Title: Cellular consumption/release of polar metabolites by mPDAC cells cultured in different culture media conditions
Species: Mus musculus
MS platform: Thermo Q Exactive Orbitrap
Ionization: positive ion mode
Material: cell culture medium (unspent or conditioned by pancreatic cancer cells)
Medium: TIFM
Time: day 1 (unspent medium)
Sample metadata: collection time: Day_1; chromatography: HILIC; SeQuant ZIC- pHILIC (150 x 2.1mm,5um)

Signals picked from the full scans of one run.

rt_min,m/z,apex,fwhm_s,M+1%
11.04,165.114,1.8e5,204,-
11.04,130.107,1.7e5,11,-
11.04,93.019,5.9e4,14,-
11.06,240.128,3.2e5,13,-
11.06,253.009,2.4e5,20,-
11.06,271.182,1.7e5,8,-
11.06,553.873,1.6e5,8,-
11.06,314.215,1.6e5,8,-
11.06,394.028,1.5e5,8,-
11.06,74.060,1.5e5,10,-
11.06,306.188,1.2e5,8,-
11.06,262.145,1.1e5,7,-
11.06,343.089,1.0e5,7,-
11.06,84.064,9.2e4,17,-
11.06,104.427,8.9e4,10,-
11.06,89.071,7.9e4,11,-
11.08,288.177,9.4e5,8,-
11.08,74.097,6.2e5,31,-
11.08,240.168,3.1e5,7,-
11.08,185.991,2.1e5,10,-
11.08,243.028,2.0e5,11,-
11.08,212.106,1.7e5,11,-
11.08,128.071,1.6e5,47,-
11.08,318.199,1.5e5,10,-
11.08,327.010,1.5e5,5,-
11.08,337.172,1.4e5,7,-
11.08,364.995,1.4e5,5,-
11.08,446.047,1.4e5,7,-
11.08,302.148,1.3e5,12,-
11.08,123.056,1.3e5,7,-
11.08,299.196,1.1e5,6,-
11.08,188.468,1.0e5,7,-
11.08,271.190,9.8e4,12,-
11.08,221.041,7.7e4,12,-
11.08,259.191,6.7e4,17,-
11.08,119.329,6.4e4,10,-
11.10,266.110,4.1e5,7,-
11.10,305.028,3.6e5,11,-
11.10,315.159,1.7e5,7,-
11.10,349.055,1.7e5,14,-
11.10,343.013,1.4e5,7,-
11.10,155.082,1.0e5,14,-
11.10,535.048,8.1e4,5,-
11.10,168.124,7.8e4,11,-
11.10,224.296,7.2e4,6,-
11.10,216.124,6.5e4,12,-
11.10,141.079,6.2e4,16,-
11.12,262.051,8.8e5,8,-
11.12,164.009,4.5e5,14,-
11.12,231.027,3.7e5,12,-
11.12,271.134,2.0e5,16,-
11.12,170.129,7.9e4,16,-
11.12,264.160,6.5e4,36,-
11.12,166.087,6.3e4,12,-
11.12,151.090,5.1e4,6,-
11.14,283.046,8.2e5,11,-
11.14,139.098,6.4e5,30,10
11.14,220.004,5.3e5,7,-
11.14,163.098,3.4e5,23,-
11.14,243.120,2.9e5,11,-
11.14,235.093,2.8e5,10,-
11.14,424.066,2.8e5,8,-
11.14,372.046,2.3e5,13,-
11.14,306.132,2.2e5,10,-
11.14,308.092,1.8e5,10,-
11.14,180.088,1.5e5,19,-
11.14,288.121,1.2e5,5,-
11.14,513.066,1.1e5,7,-
11.14,349.212,1.0e5,7,-
11.14,132.066,9.9e4,19,-
11.14,318.125,9.3e4,10,-
11.14,199.108,8.2e4,17,-
11.14,213.095,7.1e4,19,-
11.14,256.176,6.1e4,8,-
11.16,353.115,2.2e5,7,-
11.16,160.097,1.2e5,22,-
11.16,321.151,1.1e5,10,-
11.16,422.979,9.5e4,5,-
11.16,131.163,8.5e4,19,-
11.16,173.118,7.6e4,16,-
11.16,482.406,5.2e4,25,-
11.18,248.054,4.9e5,16,-
11.18,213.016,1.5e5,12,-
11.18,98.072,1.1e5,20,-
11.18,238.059,9.4e4,10,-
11.18,174.088,9.2e4,14,-
11.18,112.087,9.1e4,12,-
11.18,283.968,8.3e4,6,-
11.18,261.986,7.8e4,10,-
11.18,131.082,7.4e4,7,-
11.18,159.113,7.2e4,13,-
11.18,259.114,6.1e4,12,-
11.18,215.095,5.9e4,10,-
11.20,205.035,2.1e5,16,-
11.20,140.082,1.9e5,26,-
11.20,401.919,7.3e4,6,-
11.20,203.007,7.1e4,17,-
11.20,210.113,6.6e4,19,-
11.20,112.051,4.3e4,14,-
11.22,379.937,1.4e5,8,-
11.22,299.971,1.1e5,8,-
11.22,161.097,1.1e5,22,-
11.22,250.989,6.7e4,18,-
11.22,239.150,6.3e4,7,-
11.22,502.946,6.2e4,5,-
11.22,246.207,4.4e4,25,-
11.22,523.456,4.3e4,11,-
11.24,324.060,4.3e5,12,12
11.24,391.285,1.8e5,169,-
11.24,433.242,1.0e5,32,-
11.24,204.087,9.5e4,19,-
11.24,402.057,6.3e4,17,-
11.24,553.820,5.6e4,10,-
11.24,371.151,4.4e4,14,-
11.24,655.857,4.4e4,5,-
11.24,218.985,3.7e4,17,-
11.26,459.904,1.8e5,8,-
11.26,481.886,7.7e4,8,-
11.26,359.963,6.2e4,8,-
11.26,557.880,5.0e4,10,-
11.28,199.170,4.7e4,147,-
11.28,340.349,4.5e4,35,-
11.28,676.753,4.3e4,11,-
11.28,350.413,3.8e4,18,-
11.30,416.861,2.4e5,11,-
11.30,438.843,2.1e5,12,-
11.30,353.922,1.4e5,14,-
11.30,629.841,9.1e4,8,-
11.30,634.797,4.5e4,7,-
11.30,540.835,4.4e4,11,-
11.30,414.898,3.7e4,8,-
11.32,336.895,1.9e5,13,-
11.32,433.888,1.8e5,11,-
11.32,531.865,1.0e5,12,-
11.32,132.082,8.3e4,24,-
11.32,164.129,5.1e4,8,-
11.32,536.821,4.3e4,11,-
11.32,232.095,4.0e4,13,-
11.34,436.880,6.5e4,13,-
11.36,414.885,7.5e4,16,-
11.36,159.524,6.1e4,11,-
11.36,229.095,5.7e4,13,-
11.36,460.826,4.8e4,11,-
11.36,111.056,4.0e4,99,-
11.36,215.103,3.9e4,71,-
11.38,122.071,4.6e5,18,-
11.38,278.064,3.5e5,22,-
11.38,358.877,1.5e5,17,-
11.38,252.081,1.3e5,11,-
11.38,256.929,3.8e4,14,-
11.40,278.910,4.4e4,18,-
11.42,338.902,7.0e4,23,-
11.42,132.072,6.8e4,19,-
11.42,218.125,5.8e4,13,-
11.42,190.958,3.8e4,100,-
11.42,177.128,3.7e4,85,-
11.44,478.836,1.1e5,20,-
11.44,94.053,5.0e4,69,-
11.46,243.027,3.7e5,16,-
11.46,283.020,3.2e5,19,-
11.46,418.844,4.1e4,13,-
11.48,132.072,6.5e4,31,-
11.48,225.017,4.4e4,20,-
11.48,163.076,4.2e4,8,-
11.50,174.113,5.1e5,18,15
11.50,261.038,4.6e5,14,7
11.50,132.066,6.2e4,20,-
11.50,85.051,5.9e4,29,-
11.50,369.130,4.1e4,13,-
11.50,158.118,4.0e4,31,-
11.52,198.098,2.4e5,13,-
11.52,240.926,1.2e5,33,-
11.52,144.102,9.8e4,34,-
11.52,380.859,8.2e4,28,-
11.52,402.979,5.1e4,13,-
11.52,300.193,4.8e4,33,-
11.52,169.098,3.9e4,43,-
11.52,113.108,3.9e4,13,-
11.52,360.885,3.8e4,19,-
11.54,262.051,1.6e5,40,-
11.54,212.106,1.1e5,58,-
11.54,219.006,8.5e4,12,-
11.54,273.038,6.7e4,11,-
11.54,673.299,6.0e4,35,63
11.54,200.103,4.4e4,36,-
11.54,237.017,4.0e4,10,-
11.54,647.459,3.8e4,51,-
11.54,309.016,3.8e4,11,-
11.54,189.160,3.7e4,47,-
11.54,164.137,3.7e4,12,-
11.56,203.053,4.6e5,16,8
11.56,272.126,2.8e5,12,-
11.56,308.075,6.7e4,12,-
11.56,386.994,5.0e4,10,-
11.58,244.080,4.9e5,16,10
11.58,313.030,8.7e4,12,-
11.58,638.092,4.9e4,14,-
11.58,553.815,3.7e4,7,-
11.60,185.069,1.1e5,14,-
11.60,222.118,5.6e4,18,-
